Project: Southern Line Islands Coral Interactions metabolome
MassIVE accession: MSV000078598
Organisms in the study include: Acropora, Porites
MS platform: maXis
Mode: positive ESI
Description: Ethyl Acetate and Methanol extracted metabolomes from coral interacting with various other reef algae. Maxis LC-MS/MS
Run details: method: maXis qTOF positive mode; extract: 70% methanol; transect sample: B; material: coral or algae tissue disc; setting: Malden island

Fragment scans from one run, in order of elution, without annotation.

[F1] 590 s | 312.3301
50-100% at m/z 312.3272.
15-50% at m/z 135.1125 211.1422.
4-15% at m/z 111.0449 111.1162 123.1204 171.0759 181.0924 191.1105 196.1035 220.1171 233.0949 294.3217 310.3206.

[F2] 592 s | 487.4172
50-100% at m/z 177.1001 251.1694 291.2313 319.1124 349.1598 362.9232 417.2805 420.3884 431.2263 443.3025 479.2169 484.5327 485.3547 485.4029.

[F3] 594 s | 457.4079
50-100% at m/z 457.4024.
15-50% at m/z 113.0611 137.0558 179.1505 181.0844 196.0477 226.9521 249.1544 277.1899 313.1881 391.3148 401.3153 455.2688 455.7693.

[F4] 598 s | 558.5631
50-100% at m/z 558.5574.
15-50% at m/z 179.1153 226.9478 261.1320 310.8668 351.2182 393.3440 433.0207 445.3626 555.3978 555.4288 555.8785 556.4116 556.4699.

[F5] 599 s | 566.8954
50-100% at m/z 226.9481 520.5797.
15-50% at m/z 158.9639 159.9714 165.0815 282.3171 396.4131 407.2892 496.3455 521.5851 564.3797 565.3105 565.3306 565.3868.

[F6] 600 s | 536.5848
50-100% at m/z 492.5466.
15-50% at m/z 151.1453 193.0826 254.2802 282.3145 284.2930 493.5508 520.5739 534.3839 534.4244.
4-15% at m/z 123.0408 130.1683 533.3508 534.5569.

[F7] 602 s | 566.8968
50-100% at m/z 158.9648 226.9514 520.5799.
15-50% at m/z 127.1143 237.1694 282.3168 308.1439 427.1488 515.8183 549.5850 563.3701 564.3851 565.3685.
4-15% at m/z 555.8713.

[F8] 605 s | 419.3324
50-100% at m/z 293.1413 417.2387 417.2846.
15-50% at m/z 110.0574 193.0844 195.1019 235.0992 251.0909 265.1113 317.2136 319.2196 359.2625 401.2898 417.2533.

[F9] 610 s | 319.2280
50-100% at m/z 94.0642 137.0578 181.0866 193.1210 203.1130 249.1507 261.1482 319.2303.
15-50% at m/z 185.8827 233.1551 260.1360 277.1296 315.2576 317.1873.

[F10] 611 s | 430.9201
50-100% at m/z 158.9645 226.9519.
15-50% at m/z 319.1901 429.2965.
4-15% at m/z 132.9854 167.1468 175.1160 188.1639 263.1982 267.1263 289.2167 349.2410 407.8403 429.2508.

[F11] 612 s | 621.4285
50-100% at m/z 158.9622 335.2159 561.4730 619.3680 619.4044 619.4444.
15-50% at m/z 204.1442 268.9608 285.3171 293.1496 466.3116 529.7468 532.4622 585.3831.

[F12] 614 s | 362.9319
50-100% at m/z 158.9636 361.2702.
15-50% at m/z 142.1302 226.9511 361.2200.
4-15% at m/z 101.0619 119.0058 165.0897 191.0635 199.0944 242.2352 277.1039 303.2205 304.1583.

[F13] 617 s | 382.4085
50-100% at m/z 151.1163 158.1539 382.4137.
15-50% at m/z 111.0325 153.1490 159.1575 189.1567 196.0732 231.8450 259.1782 292.1902 298.1675 311.0894 317.2453.

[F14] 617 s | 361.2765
50-100% at m/z 95.0846 146.9253 158.9645 165.0490 206.0860 207.0987 219.7544 226.9525 259.1397 271.1628 293.1402 314.1933 315.1526 359.1757.

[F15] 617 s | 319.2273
50-100% at m/z 108.9577 169.9144 203.1025 223.1011 317.1638 317.1898.
15-50% at m/z 73.0991 107.0486 123.0433 137.0583 155.1059 261.1512 263.1659 287.2644.

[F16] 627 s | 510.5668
50-100% at m/z 510.5607.
15-50% at m/z 256.2616 282.3120 508.5414 508.5777.
4-15% at m/z 228.2325 251.1317 254.2837 284.2890 286.3061 492.5513 493.5561 507.3318 508.3304.

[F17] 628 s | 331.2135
50-100% at m/z 99.0451 119.0057 123.0762 135.0801 151.1063 160.1229 183.0637 240.2658 265.1718 279.1518 280.7635 286.1080 327.6987 329.1908.

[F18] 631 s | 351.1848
50-100% at m/z 349.1838.
15-50% at m/z 100.0856 139.0081 153.0598 153.0945 168.0666 171.1173 185.1131 193.0912 216.9187 220.8911 235.1319 333.1286 349.2335.

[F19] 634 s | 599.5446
50-100% at m/z 226.9476 558.5626 596.3814 597.5259.
15-50% at m/z 158.9637 207.1385 260.1400 294.1391 295.0991 471.4192 492.5532 493.5594 513.4865 597.4802.

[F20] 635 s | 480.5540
50-100% at m/z 480.5482.
4-15% at m/z 124.0431 191.0693 226.9493 235.1302 254.2814 256.2607 257.3004 258.2788 263.2341 436.4864 464.5271 478.3097 478.4068.

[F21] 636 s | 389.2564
50-100% at m/z 251.1277 277.1437 287.1436 331.1850 387.2291 387.2777.
15-50% at m/z 137.0582 179.0707 197.1139 205.1212 229.2338 331.2122 332.1999 333.2216.

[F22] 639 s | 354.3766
50-100% at m/z 354.3742.
15-50% at m/z 138.1299 140.1442 237.1542 265.1430 284.2900 285.1700 294.3170 295.1815 307.1440 309.1300 336.3748.
4-15% at m/z 123.0852 185.1163.

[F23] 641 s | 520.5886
50-100% at m/z 520.5811.
15-50% at m/z 270.3131.
4-15% at m/z 109.1027 148.0753 194.0867 234.1154 255.1185 269.3033 389.2339 457.3588 517.2954 517.4673 518.3223 518.8315.

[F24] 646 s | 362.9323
50-100% at m/z 361.2665.
15-50% at m/z 158.9645 165.0584 193.0786 361.1682 361.1812 361.2244 361.3169.
4-15% at m/z 90.9770 159.9688 205.1146 226.9514 277.1790 360.2585.

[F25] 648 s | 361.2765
50-100% at m/z 90.9745 158.9692 313.2098.
15-50% at m/z 123.0782 135.1169 138.1342 141.0595 164.9155 172.0845 217.0829 233.1189 268.2952 303.1484 343.2118.

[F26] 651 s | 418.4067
50-100% at m/z 123.0379 277.1477 345.1826 361.2262.
15-50% at m/z 168.0407 178.0914 195.0983 223.0943 263.1689 291.1932 329.6935 343.1711 399.1962 402.3160.

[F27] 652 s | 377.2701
50-100% at m/z 375.2502 377.2664.
15-50% at m/z 109.0985 123.0387 151.1136 165.0564 247.1698 262.1533 263.1620 279.0486 291.1600 309.1610 317.2147 375.2225.

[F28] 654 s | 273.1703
50-100% at m/z 123.0780 141.0923 157.0471 158.9634 185.1181 205.0490 212.0910 230.1830 256.1673.
15-50% at m/z 179.9659 254.1833.
4-15% at m/z 169.8150.

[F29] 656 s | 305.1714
50-100% at m/z 98.0766 134.0637 139.1123 244.1337 259.1384 303.1543.

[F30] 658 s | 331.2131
50-100% at m/z 127.1161 139.1159 141.1232 175.0394 193.0850 200.0582 215.1252 219.0930 229.1004 252.7640 257.1400 275.1550 329.1886.
15-50% at m/z 140.9601.
